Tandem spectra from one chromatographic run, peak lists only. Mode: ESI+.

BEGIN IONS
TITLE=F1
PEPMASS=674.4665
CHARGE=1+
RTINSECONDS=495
527.280 12
544.111 11
545.183 100
583.358 23
599.954 10
601.159 88
615.246 9
639.439 33
656.064 17
657.353 42
END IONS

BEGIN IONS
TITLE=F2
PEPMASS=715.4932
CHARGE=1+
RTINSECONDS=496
184.009 32
459.430 28
585.432 21
612.332 38
629.350 23
630.274 29
633.155 54
655.306 100
679.568 52
697.490 37
END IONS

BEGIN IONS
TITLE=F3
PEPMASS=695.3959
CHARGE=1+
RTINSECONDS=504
409.267 12
506.533 15
597.618 8
613.336 25
634.383 11
635.292 8
638.394 9
639.416 100
676.569 11
677.679 9
END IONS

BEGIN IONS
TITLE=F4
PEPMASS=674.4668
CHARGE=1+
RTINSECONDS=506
382.451 88
397.290 41
589.371 96
601.253 41
613.515 53
614.347 65
615.362 72
642.316 92
656.645 97
657.415 100
END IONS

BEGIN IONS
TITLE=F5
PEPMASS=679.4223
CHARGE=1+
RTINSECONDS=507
330.278 3
335.072 3
505.389 4
574.413 5
597.268 3
619.016 7
619.776 4
660.633 5
661.596 17
662.457 100
END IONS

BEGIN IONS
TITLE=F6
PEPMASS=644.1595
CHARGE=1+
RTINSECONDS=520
123.165 2
280.835 2
283.943 8
310.063 2
383.208 11
421.217 2
425.781 2
494.529 2
539.766 2
644.159 100
END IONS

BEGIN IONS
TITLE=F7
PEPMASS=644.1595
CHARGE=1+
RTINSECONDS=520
383.166 23
559.059 28
562.376 19
582.050 18
584.004 48
584.997 17
625.486 29
626.494 100
627.500 28
635.093 13
END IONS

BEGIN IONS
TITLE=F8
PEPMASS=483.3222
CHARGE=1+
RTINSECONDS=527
171.070 35
185.980 12
227.152 100
334.060 13
422.661 26
423.307 15
425.333 25
451.292 58
465.521 48
466.415 87
END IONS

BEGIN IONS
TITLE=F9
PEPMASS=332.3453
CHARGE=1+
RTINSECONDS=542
89.093 73
106.121 92
163.165 71
246.174 77
247.023 75
250.128 33
253.168 43
261.128 28
290.219 100
315.301 31
END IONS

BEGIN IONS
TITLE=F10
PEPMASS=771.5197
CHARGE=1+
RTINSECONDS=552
529.264 87
530.222 100
585.100 20
586.261 46
642.494 32
686.353 22
687.821 17
689.332 33
713.523 27
753.485 21
END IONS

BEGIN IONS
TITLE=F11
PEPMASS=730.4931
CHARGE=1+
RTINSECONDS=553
489.277 9
527.390 10
544.631 14
545.290 27
583.461 34
600.105 11
601.164 100
657.510 9
712.772 11
713.598 56
END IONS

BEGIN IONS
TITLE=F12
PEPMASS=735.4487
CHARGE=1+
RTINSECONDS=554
301.169 35
427.354 8
457.261 100
458.073 23
639.654 10
661.393 40
662.451 15
675.595 10
677.326 12
717.385 15
END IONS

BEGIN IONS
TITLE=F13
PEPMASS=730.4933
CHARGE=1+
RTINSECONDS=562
545.161 71
583.364 34
599.358 9
600.534 31
601.385 100
639.485 18
656.488 12
657.371 11
695.375 12
713.598 16
END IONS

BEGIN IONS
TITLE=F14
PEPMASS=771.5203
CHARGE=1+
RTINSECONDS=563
397.201 37
673.591 42
685.842 40
689.481 100
709.783 29
712.987 56
735.615 26
739.532 25
753.679 73
762.268 25
END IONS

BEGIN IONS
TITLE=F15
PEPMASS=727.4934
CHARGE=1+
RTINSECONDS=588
363.371 26
364.314 100
565.620 3
611.188 3
642.335 4
644.313 4
667.587 7
696.589 3
709.725 11
716.285 3
END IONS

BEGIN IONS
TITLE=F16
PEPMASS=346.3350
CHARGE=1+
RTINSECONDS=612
96.119 13
184.230 8
264.054 8
271.333 14
272.287 100
290.295 19
298.341 42
310.370 11
328.372 37
334.929 9
END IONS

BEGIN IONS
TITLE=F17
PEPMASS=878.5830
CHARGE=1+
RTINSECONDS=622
527.221 20
637.263 18
675.333 17
693.132 72
731.383 65
748.271 11
749.268 100
787.463 11
805.353 8
843.630 13
END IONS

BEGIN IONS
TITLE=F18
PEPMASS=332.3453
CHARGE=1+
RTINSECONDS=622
87.992 17
138.089 9
183.185 7
247.097 24
254.210 10
264.919 12
290.190 10
313.299 100
314.286 45
314.984 11
END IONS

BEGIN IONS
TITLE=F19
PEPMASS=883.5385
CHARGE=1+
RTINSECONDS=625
443.312 5
575.397 11
583.391 6
605.391 100
606.406 20
631.428 6
661.429 52
662.527 13
800.978 6
865.560 5
END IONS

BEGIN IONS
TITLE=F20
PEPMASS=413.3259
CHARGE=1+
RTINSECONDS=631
269.184 24
271.228 26
301.213 31
313.262 52
325.147 28
343.344 25
345.133 31
355.176 61
385.314 24
395.442 100
END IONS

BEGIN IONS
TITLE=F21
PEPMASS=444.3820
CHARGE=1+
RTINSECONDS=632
177.088 18
313.250 8
331.249 7
341.096 20
366.717 7
386.327 40
387.318 13
426.732 38
427.361 100
429.200 7
END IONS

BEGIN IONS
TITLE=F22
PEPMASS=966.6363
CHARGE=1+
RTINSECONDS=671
259.193 64
660.239 31
682.376 44
881.425 47
884.413 83
893.250 64
897.648 100
931.681 86
936.677 44
948.479 66
END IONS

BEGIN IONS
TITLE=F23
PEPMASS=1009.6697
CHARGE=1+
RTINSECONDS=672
629.508 33
635.411 23
703.355 36
782.450 28
876.578 18
923.736 29
927.510 100
949.914 54
951.545 61
992.613 31
END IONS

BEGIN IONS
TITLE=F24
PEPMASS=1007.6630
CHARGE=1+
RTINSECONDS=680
629.625 32
701.388 83
867.527 43
925.292 70
939.550 51
947.548 61
949.608 100
963.301 30
964.053 31
990.135 39
END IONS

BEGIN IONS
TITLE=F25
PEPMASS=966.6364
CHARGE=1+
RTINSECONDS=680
608.551 40
689.523 49
741.759 43
848.715 44
881.756 58
892.824 100
893.586 78
905.925 46
908.830 53
948.582 42
END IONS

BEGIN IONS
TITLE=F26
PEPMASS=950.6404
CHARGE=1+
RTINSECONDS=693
427.281 18
613.137 21
682.886 19
686.570 34
783.451 15
845.753 16
868.550 32
931.179 22
932.605 57
933.620 100
END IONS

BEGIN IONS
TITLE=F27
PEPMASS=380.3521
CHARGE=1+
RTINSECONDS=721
102.084 11
257.188 16
266.065 11
267.139 18
287.330 23
296.333 22
320.215 20
362.352 80
363.243 62
380.356 100
END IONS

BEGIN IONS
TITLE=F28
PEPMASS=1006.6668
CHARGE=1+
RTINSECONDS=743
599.308 21
653.244 15
708.595 16
709.223 41
731.374 21
747.435 17
764.015 23
765.189 100
820.813 42
821.430 43
END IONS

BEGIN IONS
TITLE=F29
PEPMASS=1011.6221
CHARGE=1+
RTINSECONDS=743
703.484 12
711.568 8
733.476 100
734.487 14
899.673 34
900.776 7
921.617 66
922.644 10
END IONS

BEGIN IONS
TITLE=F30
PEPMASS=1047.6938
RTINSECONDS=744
574.392 29
575.229 46
630.494 24
654.825 29
691.134 100
750.404 23
807.550 29
962.462 25
965.872 33
1005.429 39
END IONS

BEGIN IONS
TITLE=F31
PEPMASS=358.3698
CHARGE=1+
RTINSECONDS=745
106.109 10
123.090 3
222.027 3
268.281 20
316.292 3
323.155 3
326.157 5
339.282 18
340.399 100
341.400 33
END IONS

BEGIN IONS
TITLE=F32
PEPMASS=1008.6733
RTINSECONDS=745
710.316 39
711.327 46
731.559 26
733.567 28
766.428 82
767.345 87
805.452 24
821.480 31
822.308 30
823.363 100
END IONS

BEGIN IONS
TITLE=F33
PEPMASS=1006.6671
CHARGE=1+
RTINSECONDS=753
599.441 32
653.386 32
708.315 23
709.302 55
731.550 24
764.000 34
765.069 75
819.853 32
820.847 52
821.468 100
END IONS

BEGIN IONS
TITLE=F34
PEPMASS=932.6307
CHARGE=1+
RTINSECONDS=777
528.353 85
626.381 34
654.953 82
672.721 100
781.400 54
800.929 50
874.908 54
896.847 35
915.609 33
918.398 40
END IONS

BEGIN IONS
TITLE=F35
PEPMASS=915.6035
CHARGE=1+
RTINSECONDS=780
215.079 55
740.685 29
751.464 51
772.247 33
797.502 41
828.361 100
843.051 35
855.705 89
857.513 57
863.857 50
END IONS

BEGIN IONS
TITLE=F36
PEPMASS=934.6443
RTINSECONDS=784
637.290 30
693.366 47
731.449 64
746.988 14
748.723 45
749.500 100
804.727 19
843.592 17
852.622 15
899.581 54
END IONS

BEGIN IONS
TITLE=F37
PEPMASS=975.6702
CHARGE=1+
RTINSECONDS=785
515.311 45
667.442 53
683.329 67
891.063 44
893.541 49
907.680 67
930.852 55
937.791 73
939.633 100
957.281 50
END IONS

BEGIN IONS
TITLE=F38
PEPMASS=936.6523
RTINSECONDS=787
637.437 65
638.469 23
659.431 100
660.383 35
694.199 40
732.480 22
733.529 33
750.508 85
751.376 99
901.662 50
END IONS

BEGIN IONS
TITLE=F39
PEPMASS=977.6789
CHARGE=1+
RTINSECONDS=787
339.148 22
629.393 26
639.438 24
674.786 24
685.279 77
717.422 91
892.550 24
938.929 22
947.709 100
959.701 49
END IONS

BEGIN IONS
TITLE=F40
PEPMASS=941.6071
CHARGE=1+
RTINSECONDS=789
631.561 6
632.455 11
633.465 6
640.548 4
661.463 40
662.458 100
663.445 50
END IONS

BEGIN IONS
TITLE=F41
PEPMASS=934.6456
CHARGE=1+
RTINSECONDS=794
527.276 18
639.573 9
675.478 10
693.223 41
731.433 34
748.368 24
749.325 100
787.565 14
805.328 18
899.680 23
END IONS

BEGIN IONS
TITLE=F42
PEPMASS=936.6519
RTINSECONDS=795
659.420 42
694.384 45
695.323 35
732.471 35
733.461 51
749.458 33
750.368 100
751.354 73
789.561 38
901.620 75
END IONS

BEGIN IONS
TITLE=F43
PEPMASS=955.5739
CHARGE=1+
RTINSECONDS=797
663.413 7
677.475 11
695.406 4
843.503 12
897.454 2
898.630 6
899.603 100
925.666 3
955.578 94
END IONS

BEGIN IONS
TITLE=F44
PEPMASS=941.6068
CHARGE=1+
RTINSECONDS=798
632.424 11
633.397 7
640.417 5
661.422 35
662.433 100
663.412 73
END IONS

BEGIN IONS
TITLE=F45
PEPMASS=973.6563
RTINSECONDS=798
635.435 26
694.642 26
695.481 19
832.029 53
888.471 22
891.226 31
913.437 54
916.505 100
918.504 24
955.790 44
END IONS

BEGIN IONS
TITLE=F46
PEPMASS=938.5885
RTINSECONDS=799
259.195 7
630.519 9
637.437 15
638.407 23
659.457 79
660.443 100
661.440 57
662.465 55
896.643 12
923.795 7
END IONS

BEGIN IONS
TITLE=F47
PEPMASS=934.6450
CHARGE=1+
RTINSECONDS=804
627.461 37
691.942 78
731.522 60
749.417 100
852.079 98
874.451 72
876.418 63
898.378 51
899.670 78
916.866 71
END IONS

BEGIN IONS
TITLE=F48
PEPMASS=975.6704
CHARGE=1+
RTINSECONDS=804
312.284 26
719.168 31
731.578 55
769.638 31
873.383 77
894.568 69
917.160 69
918.737 100
930.501 53
944.601 54
END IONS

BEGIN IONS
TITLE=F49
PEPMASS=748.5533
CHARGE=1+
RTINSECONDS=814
183.988 79
476.351 27
494.268 63
504.379 56
520.626 2
522.317 100
730.506 20
END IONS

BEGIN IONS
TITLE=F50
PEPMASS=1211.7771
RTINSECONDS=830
705.999 47
809.544 51
866.737 53
901.592 68
928.726 68
1130.576 56
1137.643 43
1152.046 48
1153.696 100
1156.131 70
END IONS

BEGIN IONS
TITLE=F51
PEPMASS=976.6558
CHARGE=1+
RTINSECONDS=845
457.199 35
513.202 21
569.261 30
621.491 22
622.548 36
623.157 100
677.688 19
678.948 71
734.152 11
735.133 22
END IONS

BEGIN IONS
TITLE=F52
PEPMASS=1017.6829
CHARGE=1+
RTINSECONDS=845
463.310 24
609.200 28
711.514 27
803.590 29
843.024 28
849.860 28
890.216 37
932.421 60
935.247 26
957.785 100
END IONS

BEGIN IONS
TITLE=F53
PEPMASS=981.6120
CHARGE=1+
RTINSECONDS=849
681.529 2
703.381 21
704.436 2
865.617 2
899.644 1
921.640 3
923.765 1
943.378 1
958.771 1
981.610 100
END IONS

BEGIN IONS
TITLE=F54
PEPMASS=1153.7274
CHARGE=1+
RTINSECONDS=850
825.428 82
921.766 72
1093.210 50
1095.457 64
1097.525 100
1106.335 65
1116.633 69
1123.246 69
1124.172 52
1135.408 65
END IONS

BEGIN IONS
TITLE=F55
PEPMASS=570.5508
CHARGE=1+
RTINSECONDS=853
123.056 5
135.092 10
149.196 5
225.248 34
254.207 22
272.218 100
328.382 11
496.602 9
552.395 5
553.484 14
END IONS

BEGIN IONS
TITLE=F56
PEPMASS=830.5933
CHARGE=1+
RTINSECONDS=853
284.051 19
570.614 23
571.645 100
623.613 24
743.528 26
747.648 23
748.934 30
770.924 25
772.262 23
812.569 48
END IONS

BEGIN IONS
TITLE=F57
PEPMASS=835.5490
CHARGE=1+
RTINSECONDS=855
95.087 3
120.967 10
168.028 26
225.224 3
266.006 100
272.299 2
570.551 30
592.534 4
END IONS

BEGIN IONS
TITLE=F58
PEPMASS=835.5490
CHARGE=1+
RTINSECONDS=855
265.919 100
546.245 2
570.481 56
571.487 2
592.566 11
650.366 2
690.456 26
737.563 15
817.493 3
END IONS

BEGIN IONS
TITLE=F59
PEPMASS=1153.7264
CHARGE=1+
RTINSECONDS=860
690.109 74
781.512 86
801.677 68
950.697 100
989.853 59
1068.565 87
1071.555 91
1097.596 89
1109.717 78
1110.560 79
END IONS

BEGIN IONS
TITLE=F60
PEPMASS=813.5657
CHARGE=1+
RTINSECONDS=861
456.216 12
570.568 17
628.686 20
701.667 36
731.259 20
739.520 80
753.591 15
755.431 100
770.164 12
796.319 37
END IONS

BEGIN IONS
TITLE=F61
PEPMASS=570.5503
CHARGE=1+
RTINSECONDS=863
135.058 7
137.070 6
149.136 6
158.095 5
225.133 42
254.264 21
272.237 100
328.265 14
496.511 13
553.430 14
END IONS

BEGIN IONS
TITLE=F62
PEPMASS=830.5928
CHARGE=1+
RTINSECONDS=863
266.086 57
570.279 91
571.616 72
645.501 62
695.214 62
770.125 95
771.691 63
811.814 60
812.601 55
830.590 100
END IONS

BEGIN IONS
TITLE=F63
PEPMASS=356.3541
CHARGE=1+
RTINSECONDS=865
106.132 100
170.089 44
200.906 32
227.240 31
277.323 48
281.310 55
295.348 73
297.325 45
313.122 17
347.352 54
END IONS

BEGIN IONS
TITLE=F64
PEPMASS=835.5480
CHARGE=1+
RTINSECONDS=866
95.086 3
120.967 10
168.028 25
266.005 100
272.298 2
570.550 29
592.533 4
669.971 2
END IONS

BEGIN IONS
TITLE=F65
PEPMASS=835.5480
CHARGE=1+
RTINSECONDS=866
265.909 100
504.369 3
570.485 54
571.511 7
592.511 4
690.569 15
737.531 12
748.551 5
775.507 5
798.485 4
END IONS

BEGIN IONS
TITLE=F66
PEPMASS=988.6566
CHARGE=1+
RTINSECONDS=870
469.181 31
525.253 16
563.259 7
581.288 17
634.104 23
635.152 100
689.748 11
691.071 66
746.674 12
747.350 14
END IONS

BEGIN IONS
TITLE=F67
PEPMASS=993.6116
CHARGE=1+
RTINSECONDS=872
219.120 1
693.522 4
715.450 14
716.479 2
899.757 2
921.611 7
922.722 1
935.591 1
993.625 100
END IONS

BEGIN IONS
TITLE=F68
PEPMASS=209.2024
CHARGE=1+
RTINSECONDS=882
97.064 6
109.101 14
149.069 51
151.177 36
153.192 13
167.137 21
182.205 99
191.164 100
END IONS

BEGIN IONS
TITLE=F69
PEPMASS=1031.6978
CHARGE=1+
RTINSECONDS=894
507.313 36
687.296 33
767.469 34
818.452 27
946.688 23
949.274 59
950.473 21
971.535 100
995.383 35
1012.734 28
END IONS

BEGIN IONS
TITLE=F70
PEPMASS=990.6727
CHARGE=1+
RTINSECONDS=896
219.176 39
323.149 12
471.204 100
527.269 48
563.228 17
583.332 57
619.289 9
639.398 21
695.454 10
731.412 15
END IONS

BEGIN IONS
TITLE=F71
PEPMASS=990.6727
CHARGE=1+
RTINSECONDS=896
471.165 40
527.267 24
563.198 8
583.310 30
636.332 40
637.206 100
692.549 40
693.311 50
748.504 23
749.331 18
END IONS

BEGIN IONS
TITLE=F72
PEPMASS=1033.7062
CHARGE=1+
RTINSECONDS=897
579.316 27
638.024 28
667.172 25
871.589 31
951.455 99
973.493 100
974.363 44
1001.929 33
1016.463 36
1017.700 39
END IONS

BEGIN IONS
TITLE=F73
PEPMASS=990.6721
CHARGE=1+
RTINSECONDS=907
471.215 25
527.291 15
583.390 31
635.970 20
637.070 100
691.613 13
693.027 58
748.480 12
749.258 17
905.403 23
END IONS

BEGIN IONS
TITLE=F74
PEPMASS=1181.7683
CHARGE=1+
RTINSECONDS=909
805.247 49
811.870 42
853.741 62
900.429 46
903.539 100
904.483 53
915.529 42
925.555 50
1099.857 44
1123.546 74
END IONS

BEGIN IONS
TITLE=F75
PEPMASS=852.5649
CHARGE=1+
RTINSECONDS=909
184.074 100
286.991 28
324.081 3
367.833 3
475.185 3
493.136 4
505.566 3
546.286 4
703.755 4
773.671 4
END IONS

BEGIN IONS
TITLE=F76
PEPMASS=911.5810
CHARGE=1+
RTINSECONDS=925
628.992 71
649.463 100
650.514 67
651.600 71
661.555 30
791.571 32
826.515 94
853.675 29
892.693 28
894.598 30
END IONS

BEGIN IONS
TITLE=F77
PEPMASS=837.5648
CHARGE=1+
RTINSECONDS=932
481.214 6
483.446 6
491.123 8
650.525 6
651.601 6
652.539 100
756.172 6
768.992 6
777.501 7
778.602 7
END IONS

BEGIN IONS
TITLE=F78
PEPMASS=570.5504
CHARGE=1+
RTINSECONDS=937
123.116 5
135.057 7
149.082 4
207.262 5
225.175 39
254.311 18
272.300 100
328.328 10
496.596 8
553.447 6
END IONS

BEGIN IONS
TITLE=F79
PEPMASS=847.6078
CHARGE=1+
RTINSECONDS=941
459.441 28
491.135 33
507.201 47
509.261 70
662.705 100
765.762 29
789.641 28
804.442 52
811.633 33
829.622 99
END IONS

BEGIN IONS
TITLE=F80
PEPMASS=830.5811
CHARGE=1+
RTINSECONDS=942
184.138 23
477.295 27
570.571 68
571.571 64
588.385 24
645.599 32
743.430 100
744.425 45
749.593 59
812.347 44
END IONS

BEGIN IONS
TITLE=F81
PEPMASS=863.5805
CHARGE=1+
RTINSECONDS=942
525.262 33
581.380 28
669.680 48
776.516 44
778.487 38
802.954 30
805.634 64
807.414 44
819.520 29
845.585 100
END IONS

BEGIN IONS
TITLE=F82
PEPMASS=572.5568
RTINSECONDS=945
225.188 48
226.249 43
227.261 20
255.307 22
272.267 64
273.308 100
274.323 60
329.389 19
498.529 23
555.289 20
END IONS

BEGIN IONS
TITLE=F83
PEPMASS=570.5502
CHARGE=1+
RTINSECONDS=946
121.040 6
123.111 6
135.148 10
137.079 5
149.047 6
207.202 5
225.155 47
254.266 24
272.278 100
328.391 15
END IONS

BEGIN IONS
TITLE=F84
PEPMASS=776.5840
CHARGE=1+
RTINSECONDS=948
184.042 35
504.403 50
522.363 100
593.512 2
717.510 9
758.617 7
END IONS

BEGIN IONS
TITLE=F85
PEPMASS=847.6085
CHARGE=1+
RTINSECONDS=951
221.907 47
283.035 51
459.130 61
509.236 39
564.476 28
565.590 20
587.576 19
648.470 20
788.358 36
789.459 100
END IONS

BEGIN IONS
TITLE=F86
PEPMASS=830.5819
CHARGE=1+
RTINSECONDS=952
265.994 13
523.522 12
570.614 60
571.644 30
588.455 11
743.485 100
744.492 26
771.545 12
812.911 34
813.899 9
END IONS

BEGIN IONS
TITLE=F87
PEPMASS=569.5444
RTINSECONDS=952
121.113 5
123.096 5
135.079 11
137.142 6
149.188 7
225.228 55
271.249 100
272.237 11
327.303 11
495.556 11
END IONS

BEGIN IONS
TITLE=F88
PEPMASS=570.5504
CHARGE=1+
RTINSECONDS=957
123.051 9
135.181 11
149.179 9
225.235 54
226.220 22
254.307 18
272.325 100
328.306 10
329.406 8
497.672 13
END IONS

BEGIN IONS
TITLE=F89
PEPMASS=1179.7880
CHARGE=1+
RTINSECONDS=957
456.189 32
772.453 29
819.453 40
890.372 29
923.489 39
1042.734 48
1092.613 38
1119.361 65
1121.737 43
1163.198 100
END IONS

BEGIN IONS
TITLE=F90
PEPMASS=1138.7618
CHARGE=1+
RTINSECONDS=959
219.176 47
415.177 15
471.242 10
563.231 100
619.294 70
675.357 75
711.284 8
731.419 87
787.482 37
843.544 30
END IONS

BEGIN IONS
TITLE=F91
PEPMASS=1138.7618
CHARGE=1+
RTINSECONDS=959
563.274 33
619.324 35
675.409 57
729.162 100
731.443 71
784.637 65
785.411 52
787.446 19
841.124 78
897.308 28
END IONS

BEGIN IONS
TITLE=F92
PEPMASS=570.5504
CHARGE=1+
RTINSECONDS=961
121.130 5
123.069 5
135.056 11
137.155 5
149.095 7
225.198 49
254.310 22
272.333 100
328.363 14
496.604 12
END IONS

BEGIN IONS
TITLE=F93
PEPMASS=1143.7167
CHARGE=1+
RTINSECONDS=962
647.435 9
648.348 5
703.490 8
843.514 15
844.588 5
865.547 100
866.517 58
899.725 5
921.591 39
922.643 23
END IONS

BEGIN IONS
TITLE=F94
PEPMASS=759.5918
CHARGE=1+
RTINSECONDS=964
281.049 8
572.419 8
574.591 18
618.495 43
636.541 6
700.438 14
701.508 100
715.476 7
716.379 56
741.462 7
END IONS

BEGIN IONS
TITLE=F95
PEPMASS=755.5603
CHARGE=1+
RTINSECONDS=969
95.086 2
184.074 100
185.078 14
225.223 4
272.297 3
299.259 3
359.329 3
514.460 4
570.550 51
638.455 4
END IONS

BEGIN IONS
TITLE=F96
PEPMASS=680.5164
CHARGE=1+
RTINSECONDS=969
184.051 2
184.075 100
185.078 27
186.079 13
END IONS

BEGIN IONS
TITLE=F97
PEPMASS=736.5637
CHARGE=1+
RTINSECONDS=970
184.046 7
339.393 2
340.314 4
481.240 3
570.677 2
595.424 100
677.204 2
678.555 22
718.553 14
719.477 4
END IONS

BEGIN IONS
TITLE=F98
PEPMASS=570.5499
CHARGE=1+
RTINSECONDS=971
121.049 5
123.113 5
137.076 6
149.119 6
153.111 4
158.153 4
225.204 53
254.304 23
272.308 100
328.372 14
END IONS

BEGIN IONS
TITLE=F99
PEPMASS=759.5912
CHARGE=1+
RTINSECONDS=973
453.271 4
618.498 3
641.373 5
697.511 7
699.755 5
700.467 16
701.511 100
709.365 6
741.657 5
759.596 14
END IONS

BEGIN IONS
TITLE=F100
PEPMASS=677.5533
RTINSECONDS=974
184.074 100
185.078 29
186.079 14
END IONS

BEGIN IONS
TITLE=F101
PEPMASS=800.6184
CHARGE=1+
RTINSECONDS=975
146.983 47
184.074 16
341.297 4
460.253 8
461.256 9
595.474 18
617.457 100
712.496 13
713.496 21
741.448 17
END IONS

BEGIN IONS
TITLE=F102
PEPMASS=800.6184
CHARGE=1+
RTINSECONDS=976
230.958 3
459.294 3
460.217 8
461.189 5
570.583 4
617.427 14
712.486 17
713.534 13
740.762 16
741.409 100
END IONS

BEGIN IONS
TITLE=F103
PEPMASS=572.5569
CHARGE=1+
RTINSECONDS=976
225.161 49
226.172 44
254.232 17
255.250 21
272.272 81
273.267 100
274.254 27
329.379 14
497.526 13
498.518 11
END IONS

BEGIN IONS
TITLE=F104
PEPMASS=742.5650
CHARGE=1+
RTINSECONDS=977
184.050 100
390.445 8
535.560 9
559.459 7
570.656 16
606.630 7
618.474 86
655.782 7
683.623 16
724.503 13
END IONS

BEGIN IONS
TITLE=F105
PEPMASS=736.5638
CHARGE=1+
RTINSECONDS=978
184.012 52
550.460 4
563.559 9
574.475 3
595.510 100
677.586 4
678.478 5
693.518 2
718.492 63
719.565 33
END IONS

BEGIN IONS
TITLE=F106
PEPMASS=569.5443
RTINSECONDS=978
121.106 7
123.013 4
135.178 7
149.064 6
151.100 7
225.175 50
253.204 17
271.268 100
272.301 10
495.481 14
END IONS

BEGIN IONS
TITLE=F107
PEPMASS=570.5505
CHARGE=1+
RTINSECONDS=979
121.114 10
123.065 9
135.154 25
137.108 12
225.235 100
226.275 33
273.328 93
328.346 30
329.410 13
496.597 17
END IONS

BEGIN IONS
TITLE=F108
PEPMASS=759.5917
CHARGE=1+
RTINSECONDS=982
433.361 22
447.292 18
504.074 19
618.597 19
647.512 20
699.619 28
700.619 100
701.495 49
716.288 22
741.612 32
END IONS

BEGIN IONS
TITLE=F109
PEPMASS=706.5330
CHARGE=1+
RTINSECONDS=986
184.074 100
185.078 27
186.079 12
END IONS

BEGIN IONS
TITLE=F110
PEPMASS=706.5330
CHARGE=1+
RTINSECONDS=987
184.050 100
185.050 28
186.066 12
END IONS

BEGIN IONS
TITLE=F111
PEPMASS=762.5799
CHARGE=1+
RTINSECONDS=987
184.074 100
274.308 8
308.781 6
400.344 6
426.851 6
450.299 6
479.805 6
681.859 6
689.478 5
716.676 6
END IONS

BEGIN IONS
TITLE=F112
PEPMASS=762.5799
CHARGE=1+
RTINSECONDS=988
184.002 41
550.442 31
563.599 12
577.594 42
585.128 11
620.954 12
621.625 100
704.396 63
744.695 14
762.570 33
END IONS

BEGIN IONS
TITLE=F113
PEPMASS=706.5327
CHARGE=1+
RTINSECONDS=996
184.074 100
184.102 2
185.078 30
186.079 12
END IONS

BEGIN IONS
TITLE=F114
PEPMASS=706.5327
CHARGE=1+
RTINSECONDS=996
183.997 100
185.009 32
186.023 14
END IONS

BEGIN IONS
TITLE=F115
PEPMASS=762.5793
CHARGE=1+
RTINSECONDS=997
184.059 17
337.292 3
577.671 15
579.612 3
621.490 100
702.923 4
703.639 9
704.627 6
732.226 6
744.665 4
END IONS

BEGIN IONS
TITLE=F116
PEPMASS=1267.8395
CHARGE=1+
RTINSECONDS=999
623.264 44
649.366 31
775.589 40
860.235 40
1056.792 30
1209.618 100
1210.853 39
1211.804 68
1234.816 58
1249.865 58
END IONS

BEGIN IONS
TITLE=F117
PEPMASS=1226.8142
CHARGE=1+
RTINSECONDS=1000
259.072 37
841.500 35
843.546 31
897.541 42
899.589 56
951.357 27
989.521 100
1007.303 97
1045.622 68
1063.532 46
END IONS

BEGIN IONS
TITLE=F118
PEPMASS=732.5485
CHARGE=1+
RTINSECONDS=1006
184.019 100
185.008 28
185.996 12
END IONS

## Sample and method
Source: Homo sapiens
MS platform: LTQ Orbitrap Velos
Preparation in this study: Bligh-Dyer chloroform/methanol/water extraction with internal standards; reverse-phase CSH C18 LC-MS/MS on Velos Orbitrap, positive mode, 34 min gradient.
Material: cells
Treatment: empty vector control (PLVX)
Strain: HEK293T
Time: 48 h
Dataset: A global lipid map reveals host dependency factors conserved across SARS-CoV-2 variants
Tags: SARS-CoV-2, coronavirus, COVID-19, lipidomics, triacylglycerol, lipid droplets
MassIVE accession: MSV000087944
